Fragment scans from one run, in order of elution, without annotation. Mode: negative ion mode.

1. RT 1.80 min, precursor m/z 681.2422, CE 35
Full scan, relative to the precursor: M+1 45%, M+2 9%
m/e RA
158.9747 9
262.0492 100
263.0529 69
264.0555 41
280.0602 11
311.1664 11
322.1069 15
323.1103 28
324.1133 20
325.1805 10
335.2835 7
340.1174 61
341.1204 61
342.1225 48
505.3199 11
522.8918 7
593.3561 9
613.9620 8

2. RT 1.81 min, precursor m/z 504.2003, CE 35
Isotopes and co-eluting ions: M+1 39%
m/e RA
73.8736 8
102.8902 7
105.0819 7
118.9921 9
146.0240 13
146.0299 9
148.0396 44
162.9816 12
237.0548 16
251.0583 10
253.8059 10
262.0495 47
263.0530 9
264.0658 14
265.0497 10
278.0442 11
280.0602 61
294.2389 9
340.1175 9
386.1012 12
392.2508 9
426.1311 11
444.1436 100
504.2014 65

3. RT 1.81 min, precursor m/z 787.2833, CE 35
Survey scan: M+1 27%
m/e RA
89.0033 5
112.9849 9
114.8945 6
146.9149 6
155.0573 6
189.8790 7
191.1466 8
204.9212 9
214.7561 7
262.0493 100
280.0596 46
311.1674 51
322.1058 22
325.1821 13
340.1172 63
446.1584 23
453.2887 10
468.9331 8
673.1437 12
748.5953 9

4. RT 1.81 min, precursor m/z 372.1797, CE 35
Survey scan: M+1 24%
m/e RA
148.0396 14
190.7709 9
196.8113 9
214.0496 14
225.0417 19
226.0499 9
270.3174 9
294.1121 15
312.1219 9
334.0846 9
342.9168 8
354.1687 11
372.1797 100

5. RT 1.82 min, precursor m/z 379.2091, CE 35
m/e RA
146.9603 6
174.9550 13
183.0111 7
311.1671 100

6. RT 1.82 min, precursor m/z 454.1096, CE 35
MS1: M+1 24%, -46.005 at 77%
m/e RA
68.9952 8
69.9100 4
112.9849 42
262.0496 100
280.0600 15
322.1068 36
340.1174 66
366.2818 5
426.1715 6

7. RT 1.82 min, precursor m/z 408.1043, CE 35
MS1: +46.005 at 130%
m/e RA
97.0198 5
101.8961 5
111.9258 6
118.1101 5
146.0238 13
147.9319 6
204.9307 8
262.0495 88
264.8912 6
270.0896 7
280.0600 100
294.9973 7
322.1065 7
340.1175 49

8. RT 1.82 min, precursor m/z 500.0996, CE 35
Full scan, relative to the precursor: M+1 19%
m/e RA
87.0454 8
96.1118 8
100.9330 100
115.9200 62
158.9746 98
262.0495 81
280.0578 8
322.1062 33
325.1833 12
340.1174 69
481.9923 9

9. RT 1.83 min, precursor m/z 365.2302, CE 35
m/e RA
297.1514 100
297.2411 4

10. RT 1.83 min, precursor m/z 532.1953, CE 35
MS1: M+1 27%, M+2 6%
m/e RA
100.9330 5
148.0397 7
252.0653 9
262.0496 28
278.0441 11
280.0601 100
340.1168 12
384.0850 4
394.0704 11
412.0809 53
472.1381 10

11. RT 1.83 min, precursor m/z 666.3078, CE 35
m/e RA
262.0497 6
311.1671 7
325.1829 100
326.1851 5
358.9988 4
620.0631 8
636.0593 5

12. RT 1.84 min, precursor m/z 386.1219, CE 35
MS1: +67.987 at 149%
m/e RA
64.8939 6
83.0297 5
101.0773 6
112.9848 14
113.9882 7
146.0239 42
148.0396 31
229.1597 6
250.0497 6
252.0653 54
262.0495 16
280.0600 100
340.1179 41

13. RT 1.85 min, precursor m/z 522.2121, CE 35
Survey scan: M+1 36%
m/e RA
112.9850 5
146.0239 16
252.0663 4
262.0495 28
280.0600 100
340.1173 32
372.1798 7
462.1530 7
522.2123 6

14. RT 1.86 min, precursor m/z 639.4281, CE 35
m/e RA
86.0957 17
93.1228 20
100.9326 20
112.9843 21
113.0644 22
262.0495 98
280.0601 100
295.2259 23
297.1516 59
298.0704 65
298.1544 45
311.1684 26
312.1701 21
319.3760 23
325.1830 70
340.1174 54
358.7687 23
568.7684 23
593.3897 92
627.4218 24
639.4273 60

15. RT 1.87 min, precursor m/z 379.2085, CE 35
m/e RA
146.9603 5
174.9550 20
183.0110 8
311.1671 100

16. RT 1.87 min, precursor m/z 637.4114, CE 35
m/e RA
106.9836 24
112.9850 33
127.0692 24
262.0496 98
280.0604 100
297.1082 29
297.1518 41
311.1674 33
325.1828 55
340.1178 89
340.7390 28
523.0565 30
567.3010 31
637.4020 31

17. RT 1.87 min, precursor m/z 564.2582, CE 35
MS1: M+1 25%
m/e RA
262.0488 12
280.0598 21
318.0747 4
346.0699 5
386.1032 5
426.1342 4
444.1433 16
504.2009 100
564.2606 6

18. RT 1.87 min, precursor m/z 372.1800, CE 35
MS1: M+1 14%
m/e RA
148.0395 16
164.8906 8
205.8053 8
214.0499 18
225.0421 13
265.9257 8
294.1121 15
312.1226 21
326.2372 9
354.1696 14
372.1799 100

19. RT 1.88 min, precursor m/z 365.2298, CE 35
m/e RA
130.9843 6
134.9013 5
165.1460 5
246.7252 6
286.7008 6
297.1514 100
297.2417 20
301.0216 11
310.0827 5
319.2247 6

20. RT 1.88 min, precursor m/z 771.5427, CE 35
m/e RA
96.9864 5
170.8729 8
262.0495 15
282.8828 10
325.1823 100
510.7099 10
609.7411 10
700.5553 10
753.6723 10

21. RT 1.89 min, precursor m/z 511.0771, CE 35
m/e RA
100.9331 15
102.9562 18
112.9854 13
130.8298 9
157.0346 9
174.9454 11
194.0806 9
204.9774 10
223.0276 15
225.0063 100
236.1208 10
238.9307 21
243.0157 15
299.0244 21
333.0717 44
357.0118 23
373.0439 28
465.1683 42

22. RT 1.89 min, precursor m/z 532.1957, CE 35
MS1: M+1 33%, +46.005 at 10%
m/e RA
100.9330 7
158.9743 7
252.0655 4
262.0497 23
278.0443 6
280.0600 100
340.1181 10
394.0686 6
412.0811 44
472.1407 7

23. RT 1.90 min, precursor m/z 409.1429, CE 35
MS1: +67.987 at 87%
m/e RA
96.9193 7
122.0185 7
126.0760 7
176.2244 7
183.0111 9
192.9670 7
194.8422 6
325.1829 100

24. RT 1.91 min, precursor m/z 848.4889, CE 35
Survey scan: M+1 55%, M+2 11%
m/e RA
741.4506 14
758.4573 5
759.4607 100

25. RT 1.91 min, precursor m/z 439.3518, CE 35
m/e RA
359.0078 100
375.7568 91
395.2048 86

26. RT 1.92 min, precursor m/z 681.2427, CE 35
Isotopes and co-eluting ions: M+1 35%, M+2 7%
m/e RA
262.0494 100
280.0599 15
322.1065 33
325.1824 18
340.1171 98
393.1692 4
635.4323 6

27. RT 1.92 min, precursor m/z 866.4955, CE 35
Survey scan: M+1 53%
m/e RA
230.1169 9
245.1280 6
275.8806 5
281.1967 7
299.2070 8
346.2108 5
449.1685 5
451.3028 4
476.2540 16
545.3445 7
606.3616 5
759.4602 13
776.4686 100
820.4938 47

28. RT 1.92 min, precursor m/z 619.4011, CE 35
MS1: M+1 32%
m/e RA
128.8820 14
206.0376 14
248.2950 13
306.8265 15
325.1833 34
388.1490 16
553.8481 16
619.4017 100

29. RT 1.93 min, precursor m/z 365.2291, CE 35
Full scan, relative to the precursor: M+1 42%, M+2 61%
m/e RA
84.0531 24
127.8668 21
297.2418 100
340.6644 22
365.2294 38

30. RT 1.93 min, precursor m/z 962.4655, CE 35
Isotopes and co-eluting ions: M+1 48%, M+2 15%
m/e RA
99.9250 8
100.9330 100
113.8851 8
115.9199 49
126.9907 6
157.2039 7
158.9745 96
268.9352 9
271.7838 9
447.2018 10
515.5344 11

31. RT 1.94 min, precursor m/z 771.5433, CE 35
m/e RA
141.0530 7
148.8180 8
279.0685 8
305.2143 15
325.1827 100
472.1115 9

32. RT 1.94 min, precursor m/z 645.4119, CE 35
m/e RA
99.8503 45
325.1830 100
392.0720 43
397.1977 50
450.9073 53
509.3330 52
539.4015 55
645.4166 75

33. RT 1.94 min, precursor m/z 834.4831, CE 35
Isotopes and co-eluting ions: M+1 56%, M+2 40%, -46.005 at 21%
m/e RA
589.3688 4
692.4721 4
758.4571 16
788.4709 5
798.5100 100
834.4865 22

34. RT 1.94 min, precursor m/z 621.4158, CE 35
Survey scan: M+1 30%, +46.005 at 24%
m/e RA
112.9851 36
115.0847 22
248.9596 26
267.8757 25
324.1761 27
325.1826 90
466.9214 23
532.3192 24
603.4095 35
621.4177 100

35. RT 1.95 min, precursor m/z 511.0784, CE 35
m/e RA
100.9001 7
102.9562 17
112.9849 8
126.1240 7
126.1310 6
159.1660 8
168.9986 9
223.0274 25
225.0064 100
238.9302 14
249.2646 7
293.0039 8
299.0251 15
300.9474 8
315.0614 10
325.1831 23
326.1858 15
333.0717 51
353.7617 8
357.0123 13
373.0442 23
465.1691 30

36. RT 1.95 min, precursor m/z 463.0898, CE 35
m/e RA
102.0941 37
174.9552 100
186.9603 34
207.0552 42
271.8920 42
327.1869 39
344.7522 43
357.2625 42
417.3210 71

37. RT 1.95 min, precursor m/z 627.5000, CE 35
m/e RA
77.0715 13
92.9518 13
100.9331 15
139.8210 12
158.9749 20
295.2265 100
306.8722 15
325.1842 16
339.1979 29
394.2597 15

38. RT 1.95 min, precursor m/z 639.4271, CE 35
m/e RA
92.0488 35
284.8822 39
325.1820 54
339.1981 69
340.2015 63
639.4283 100

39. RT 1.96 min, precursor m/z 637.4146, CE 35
m/e RA
102.1103 15
112.9850 34
136.9348 17
305.2143 100
583.9310 18

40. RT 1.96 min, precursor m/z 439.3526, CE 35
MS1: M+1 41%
m/e RA
77.9134 91
134.1457 100
165.9406 96
353.6924 98

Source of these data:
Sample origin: Homo sapiens
Mass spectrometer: Obitrap ID-X Tribrid
Study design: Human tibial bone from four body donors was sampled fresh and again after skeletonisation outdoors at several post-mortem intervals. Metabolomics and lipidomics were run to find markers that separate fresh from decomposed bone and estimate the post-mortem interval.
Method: HILIC, negative ESI, metabolomics
Decomposition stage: Skeletonised
Time: 219 days post-mortem
Clinical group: deceased body donor
Material: tibial bone
Project: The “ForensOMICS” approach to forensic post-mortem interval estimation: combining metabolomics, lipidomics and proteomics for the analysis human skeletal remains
